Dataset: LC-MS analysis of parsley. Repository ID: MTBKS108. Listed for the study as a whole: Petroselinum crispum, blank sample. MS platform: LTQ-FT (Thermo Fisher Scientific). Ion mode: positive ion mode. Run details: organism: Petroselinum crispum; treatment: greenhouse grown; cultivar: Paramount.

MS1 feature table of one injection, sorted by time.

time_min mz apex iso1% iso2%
101.73 392.2698 6.1e4 - -
101.73 303.2321 5.4e4 - -
101.88 736.4536 1.9e5 55 -
101.88 792.4784 1.9e5 47 -
101.88 778.4630 1.4e5 - -
101.88 761.4501 1.2e5 - -
101.88 619.3531 6.2e4 - -
101.88 708.1858 6.0e4 - -
101.88 708.6236 5.0e4 - -
101.88 850.0176 3.5e4 - -
101.88 709.6636 3.1e4 - -
101.88 708.8387 2.2e4 - -
101.92 405.2066 9.7e4 - -
101.92 580.3305 6.7e4 - -
101.92 729.2173 1.8e4 - -
102.08 485.2791 1.1e5 - -
102.08 664.1500 5.2e4 - -
102.08 132.8825 4.1e4 - -
102.14 706.4075 1.7e5 56 -
102.14 575.3292 1.2e5 - -
102.14 664.1948 5.1e4 - -
102.14 664.1076 4.4e4 - -
102.14 664.7244 3.0e4 - -
102.14 520.5878 1.4e4 - -
102.19 744.5082 7.5e4 45 -
102.19 505.3311 4.3e4 - -
102.19 663.4685 4.2e4 - -
102.23 780.5266 8.7e4 - -
102.28 761.4860 1.1e5 - -
102.33 531.3031 1.6e5 - -
102.33 662.3812 1.4e5 - -
102.33 441.2527 1.2e5 - -
102.33 650.4021 1.2e5 - -
102.33 620.5104 9.6e4 46 -
102.33 620.5878 6.1e4 - -
102.33 620.1593 5.6e4 70 -
102.33 621.1830 3.8e4 114 -
102.33 547.6003 2.4e4 - -
102.38 621.2800 1.1e5 - -
102.38 124.0766 5.2e4 - -
102.38 620.6260 3.9e4 - -
102.38 620.0511 2.9e4 - -
102.38 312.3620 2.5e4 - -
102.38 619.5279 2.2e4 126 -
102.38 621.7760 1.8e4 - -
102.48 866.5360 1.2e5 - -
102.48 1030.6188 9.9e4 - -
102.59 729.3520 9.3e4 - -
102.59 577.2620 6.4e4 - -
102.59 577.4696 3.2e4 - -
102.64 576.4408 1.0e5 - -
102.64 632.4094 9.3e4 - -
102.64 576.1541 4.7e4 - -
102.70 352.3214 1.9e5 - -
102.70 986.5965 9.3e4 - -
102.75 728.4972 1.6e5 30 -
102.75 666.3950 9.9e4 - -
102.75 680.4807 6.4e4 - -
102.75 867.5506 5.8e4 - -
102.75 1007.5231 5.5e4 - -
102.85 963.4968 1.4e5 73 -
102.85 687.3250 2.9e4 - -
102.85 532.5575 1.9e4 - -
102.90 573.3418 1.8e5 - -
102.90 588.3792 1.7e5 43 -
102.90 548.6060 1.6e4 - -
103.00 537.1555 2.4e4 - -
103.05 622.3690 1.3e5 - -
103.05 493.3202 5.5e4 - -
103.05 681.4849 2.9e4 - -
103.11 919.4711 1.4e5 - -
103.11 822.5331 4.9e4 - -
103.22 399.2230 1.9e5 - -
103.22 544.3524 1.7e5 38 -
103.22 541.3152 1.0e5 - -
103.22 309.1729 7.7e4 - -
103.22 339.1656 5.0e4 - -
103.22 459.3863 2.6e4 - -
103.22 488.4911 1.6e4 - -
103.22 729.3389 1.5e4 - -
103.26 875.4446 1.6e5 63 30
103.26 563.2659 1.2e5 41 -
103.40 513.2978 6.2e4 - -
103.40 547.5963 2.2e4 - -
103.45 655.3766 1.4e5 44 18
103.51 205.1951 9.7e4 - -
103.51 633.4154 7.3e4 - -
103.51 833.4240 2.6e4 - -
103.57 337.1861 1.6e5 18 -
103.57 514.3052 1.6e5 43 -
103.57 831.4179 7.8e4 - -
103.57 500.3247 7.3e4 - -
103.57 355.1973 6.2e4 - -
103.57 546.3355 2.6e4 - -
103.62 645.4153 7.8e4 - -
103.62 599.0056 1.0e4 - -
103.71 547.6027 2.6e4 - -
103.71 420.3025 2.3e4 - -
103.76 746.5196 9.2e4 54 -
103.80 780.5290 4.4e4 50 -
103.91 661.4108 7.5e4 41 -
103.91 649.4124 5.6e4 - -
103.91 631.4002 4.9e4 - -
103.91 581.4021 3.7e4 - -
103.91 597.3946 3.7e4 - -
103.91 598.4000 2.8e4 - -
103.91 599.5764 1.9e4 - -
103.91 634.4030 1.8e4 - -
103.91 599.6456 1.7e4 - -
103.91 600.5507 1.7e4 - -
103.97 565.4047 2.1e5 41 -
103.97 632.4057 3.8e4 - -
103.97 493.2446 3.8e4 - -
103.97 181.1224 3.0e4 - -
103.97 643.4047 2.8e4 - -
103.97 600.3257 2.8e4 - -
103.97 509.2186 2.6e4 - -
103.97 704.4173 1.9e4 - -
104.03 223.2056 4.2e4 - -
104.03 493.3292 1.5e4 - -
104.03 582.3982 1.3e4 - -
104.10 722.4368 1.8e5 47 21
104.10 400.2365 1.0e5 - -
104.10 205.1952 4.7e4 - -
104.15 520.5833 2.2e4 - -
104.15 492.5537 1.6e4 - -
104.20 808.5575 8.6e4 42 -
104.20 555.3136 2.1e4 - -
104.20 681.4864 1.4e4 - -
104.25 459.3257 6.4e4 39 -
104.25 548.6091 1.9e4 - -
104.30 546.5976 6.6e4 - -
104.30 597.4001 1.2e4 - -
104.35 931.5397 9.5e4 46 -
104.35 947.5127 8.8e4 40 -
104.41 563.3851 1.0e5 42 -
104.41 678.4113 9.8e4 61 -
104.41 585.4537 5.2e4 - -
104.41 586.4652 2.6e4 - -
104.41 502.2930 2.4e4 - -
104.41 494.2985 2.1e4 - -
104.45 487.3208 2.1e5 - -
104.45 1047.6120 1.9e5 65 -
104.45 411.2532 1.8e5 28 -
104.45 522.3580 1.3e5 36 -
104.45 393.2429 8.9e4 34 -
104.45 606.4168 8.2e4 - -
104.45 488.3168 7.6e4 - -
104.45 592.4028 6.8e4 - -
104.45 578.4228 2.8e4 - -
104.54 662.4088 1.5e4 - -
104.54 436.2558 1.1e4 - -
104.59 649.4003 2.3e4 - -
104.63 565.4046 7.5e4 38 -
104.63 371.2217 4.9e4 - -
104.70 584.4208 1.7e5 28 -
104.70 249.2060 2.5e4 - -
104.70 450.2693 1.6e4 - -
104.70 686.1982 1.2e4 - -
104.75 266.2327 5.4e4 - -
104.75 635.3858 2.1e4 - -
104.75 354.3361 1.7e4 - -
104.75 464.2825 1.3e4 - -
104.75 708.4202 1.2e4 - -
104.75 408.2222 9.7e3 - -
104.86 806.5427 9.9e4 57 -
104.86 811.5023 3.0e4 - -
104.86 924.2757 2.8e4 - -
104.86 827.4761 2.0e4 - -
104.86 666.6041 1.8e4 - -
104.86 392.2289 1.2e4 - -
104.90 205.1950 4.2e4 - -
104.90 565.1565 2.2e4 - -
104.90 685.2052 2.1e4 - -
104.90 224.1862 1.7e4 - -
104.90 548.6123 1.7e4 - -
104.90 476.2832 1.5e4 - -
104.90 643.5880 1.5e4 - -
105.07 488.2920 5.4e4 - -
105.16 713.2001 1.5e5 48 -
105.16 714.1990 1.1e5 - -
105.16 372.0814 1.0e5 - -
105.16 1080.2705 8.0e4 - -
105.16 740.1551 6.6e4 54 -
105.16 360.1495 6.2e4 - -
105.16 651.1566 5.4e4 46 -
105.16 354.3184 3.4e4 - -
105.16 519.1139 3.4e4 - -
105.16 533.1537 2.8e4 - -
105.16 445.0474 2.7e4 - -
105.16 841.0884 2.4e4 - -
105.16 567.5996 2.4e4 - -
105.16 195.0878 1.1e4 - -
105.16 525.6684 1.0e4 - -
105.22 576.0974 1.5e5 - -
105.22 182.9849 5.1e4 - -
105.22 325.1127 4.4e4 - -
105.22 362.0962 3.0e4 - -
105.22 381.0782 2.9e4 - -
105.22 317.0191 1.9e4 - -
105.22 559.0889 1.4e4 - -
105.22 426.0459 1.4e4 - -
105.22 365.1061 1.1e4 - -
105.33 324.2072 2.9e4 - -
